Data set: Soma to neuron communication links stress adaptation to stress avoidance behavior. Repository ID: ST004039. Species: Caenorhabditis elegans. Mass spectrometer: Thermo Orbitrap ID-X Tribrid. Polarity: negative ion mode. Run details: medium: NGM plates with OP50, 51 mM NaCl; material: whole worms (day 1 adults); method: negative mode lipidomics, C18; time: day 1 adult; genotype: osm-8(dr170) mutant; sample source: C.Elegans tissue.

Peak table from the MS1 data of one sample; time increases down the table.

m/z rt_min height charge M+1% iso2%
441.2854 16.14 7.1e4 - - -
481.2286 16.14 5.0e4 - - -
405.2489 16.14 4.9e4 - - -
551.3070 16.14 4.6e4 - - -
823.5657 16.14 4.4e4 - - -
351.1654 16.14 4.0e4 - - -
483.3322 16.14 3.9e4 - - -
587.3068 16.14 3.8e4 - - -
498.2186 16.14 3.5e4 - - -
836.5770 16.17 9.8e4 - - -
585.3278 16.17 6.1e4 - - -
469.2285 16.17 3.8e4 - - -
689.5356 16.19 1.3e5 - - -
844.6062 16.19 7.8e4 - - -
507.3540 16.19 4.5e4 - - -
639.5200 16.19 3.8e4 - - -
415.3059 16.19 3.7e4 - - -
439.3059 16.19 3.5e4 - - -
704.5098 16.22 1.5e5 - - -
454.1926 16.22 3.9e4 - - -
811.5935 16.24 1.4e5 - - -
299.0060 16.24 4.1e4 - - -
949.6841 16.27 1.3e5 - - -
822.5623 16.27 7.1e4 - - -
305.0229 16.27 5.2e4 - - -
281.1757 16.27 3.4e4 - - -
816.6556 16.29 7.9e4 - - -
756.5904 16.29 7.1e4 - - -
756.5540 16.29 6.2e4 - - -
852.5721 16.32 2.2e5 1 47 -
975.6975 16.32 1.0e5 1 53 -
766.5743 16.32 7.8e4 1 58 -
423.3838 16.32 6.1e4 - - -
452.1768 16.32 3.9e4 - - -
395.3162 16.32 3.9e4 - - -
886.6528 16.34 2.2e5 1 64 17
622.5194 16.34 1.0e5 - - -
805.5704 16.34 9.2e4 - - -
491.4077 16.34 8.9e4 - - -
906.5802 16.34 8.2e4 - - -
645.5578 16.34 7.9e4 - - -
649.5385 16.34 7.3e4 - - -
369.2642 16.34 6.6e4 - - -
491.2126 16.34 4.8e4 - - -
358.1948 16.34 4.8e4 - - -
677.5354 16.34 4.7e4 - - -
446.2109 16.34 4.1e4 - - -
497.3478 16.34 4.0e4 - - -
389.1448 16.34 3.9e4 - - -
270.2154 16.34 3.7e4 - - -
503.2127 16.34 3.5e4 - - -
379.2333 16.34 3.2e4 - - -
808.5846 16.37 1.0e5 - - -
829.5586 16.37 6.5e4 - - -
559.2754 16.37 5.6e4 - - -
485.3117 16.37 5.5e4 - - -
485.2751 16.37 4.9e4 - - -
429.2853 16.37 4.5e4 - - -
549.2547 16.37 4.4e4 - - -
507.2805 16.37 4.4e4 - - -
477.1972 16.37 3.8e4 - - -
286.1376 16.37 3.4e4 - - -
759.6008 16.39 1.9e5 1 54 -
1434.1265 16.39 1.7e5 - - -
1483.1260 16.39 5.1e4 - - -
427.2697 16.39 4.4e4 - - -
305.1968 16.39 4.1e4 - - -
683.1004 16.39 3.8e4 - - -
437.2023 16.39 3.3e4 - - -
880.5643 16.42 1.1e5 - - -
844.6057 16.42 1.0e5 1 59 -
779.5546 16.42 1.0e5 - - -
942.6398 16.42 8.2e4 - - -
801.5368 16.42 6.4e4 - - -
603.3018 16.42 3.2e4 - - -
981.7110 16.45 1.0e5 - - -
371.1340 16.47 4.5e4 - - -
820.5852 16.50 2.0e5 1 58 -
833.6737 16.52 1.6e5 1 56 -
799.6290 16.52 7.8e4 - - -
485.2387 16.52 7.4e4 - - -
689.5355 16.52 5.0e4 - - -
323.1497 16.52 4.7e4 - - -
545.3327 16.52 4.5e4 - - -
470.1875 16.52 4.2e4 - - -
858.6656 16.55 2.1e5 1 59 -
704.5589 16.55 1.7e5 1 54 -
728.5954 16.55 1.2e5 - - -
654.5673 16.55 1.1e5 - - -
355.1394 16.55 8.6e4 - - -
529.3014 16.55 7.2e4 - - -
411.3111 16.55 6.5e4 - - -
561.3276 16.55 6.3e4 - - -
427.2697 16.55 6.1e4 - - -
300.1531 16.55 6.0e4 - - -
270.2518 16.55 5.0e4 - - -
589.3225 16.55 5.0e4 - - -
483.3687 16.55 4.4e4 - - -
520.2841 16.55 4.1e4 - - -
722.5543 16.57 2.0e5 1 53 -
791.5544 16.57 1.7e5 1 48 -
754.6189 16.57 1.7e5 - - -
750.5858 16.57 1.7e5 1 40 -
702.5436 16.57 1.6e5 - - -
369.1915 16.57 8.1e4 - - -
575.3069 16.57 7.0e4 - - -
905.5191 16.57 6.3e4 - - -
411.2020 16.57 5.8e4 - - -
455.3375 16.57 5.2e4 - - -
274.1012 16.57 5.2e4 - - -
397.2955 16.57 5.1e4 - - -
346.1584 16.57 5.1e4 - - -
325.2746 16.57 4.7e4 - - -
513.3065 16.57 4.5e4 - - -
700.5718 16.57 4.1e4 - - -
446.2473 16.57 4.0e4 - - -
494.2233 16.57 3.5e4 - - -
383.1707 16.60 6.9e4 - - -
369.2279 16.60 5.7e4 - - -
281.1028 16.60 5.1e4 - - -
397.2591 16.60 5.0e4 - - -
415.3063 16.60 4.9e4 - - -
448.2265 16.60 4.9e4 - - -
408.1506 16.60 4.6e4 - - -
376.2053 16.60 4.2e4 - - -
454.1926 16.60 4.2e4 - - -
467.3374 16.60 3.9e4 - - -
478.2735 16.60 3.7e4 - - -
892.5643 16.62 1.6e5 1 52 -
776.4168 16.62 1.5e5 - - -
469.2439 16.62 4.4e4 - - -
305.1241 16.65 5.1e4 - - -
331.2125 16.65 4.3e4 - - -
491.2130 16.65 4.0e4 - - -
762.6242 16.67 2.0e5 1 64 -
927.6770 16.67 7.9e4 - - -
469.2287 16.67 3.5e4 - - -
305.0228 16.70 6.9e4 - - -
686.5933 16.70 6.4e4 - - -
337.2358 16.70 6.1e4 - - -
890.6926 16.72 1.7e5 1 62 -
723.5343 16.72 1.3e5 - - -
820.5335 16.72 6.7e4 - - -
639.5200 16.72 5.2e4 - - -
437.2024 16.72 3.9e4 - - -
369.9969 16.72 3.5e4 - - -
907.7108 16.75 1.4e5 1 46 -
443.3009 16.75 5.2e4 - - -
376.1690 16.75 4.7e4 - - -
385.2955 16.75 4.4e4 - - -
389.1447 16.75 4.3e4 - - -
459.1869 16.75 4.1e4 - - -
577.2862 16.75 3.8e4 - - -
798.6444 16.78 2.1e5 1 60 -
1490.1526 16.78 1.9e5 1 83 -
861.6408 16.78 1.5e5 1 63 -
389.2176 16.78 1.3e5 - - -
834.6217 16.78 1.3e5 - - -
503.2858 16.78 1.3e5 - - -
319.1396 16.78 9.5e4 - - -
858.6222 16.78 8.8e4 - - -
940.6688 16.78 8.3e4 - - -
545.2599 16.78 7.9e4 - - -
545.2965 16.78 7.8e4 - - -
281.1393 16.78 7.2e4 - - -
551.3066 16.78 6.7e4 - - -
413.3268 16.78 6.3e4 - - -
397.3319 16.78 6.2e4 - - -
393.2125 16.78 5.9e4 - - -
563.3069 16.78 5.6e4 - - -
420.2316 16.78 5.4e4 - - -
355.2486 16.78 5.4e4 - - -
577.3226 16.78 5.1e4 - - -
513.3063 16.78 5.0e4 - - -
301.0927 16.78 4.8e4 - - -
459.2960 16.78 4.7e4 - - -
274.1011 16.78 4.6e4 - - -
499.2544 16.78 4.4e4 - - -
367.2485 16.78 4.4e4 - - -
434.2109 16.78 4.4e4 - - -
284.1219 16.78 4.3e4 - - -
559.2755 16.78 3.9e4 - - -
294.1790 16.78 3.8e4 - - -
302.1324 16.78 3.8e4 - - -
309.2797 16.78 3.8e4 - - -
668.5832 16.80 1.9e5 - - -
793.5699 16.80 1.7e5 1 47 -
1484.1393 16.80 1.4e5 1 95 62
535.2757 16.80 1.1e5 - - -
389.2905 16.80 7.6e4 - - -
455.2283 16.80 7.1e4 - - -
316.1480 16.80 7.1e4 - - -
340.2934 16.80 6.8e4 - - -
334.1586 16.80 6.7e4 - - -
358.1948 16.80 6.2e4 - - -
515.3221 16.80 6.1e4 - - -
565.2865 16.80 5.8e4 - - -
273.1706 16.80 5.7e4 - - -
559.3483 16.80 5.6e4 - - -
311.1134 16.80 5.6e4 - - -
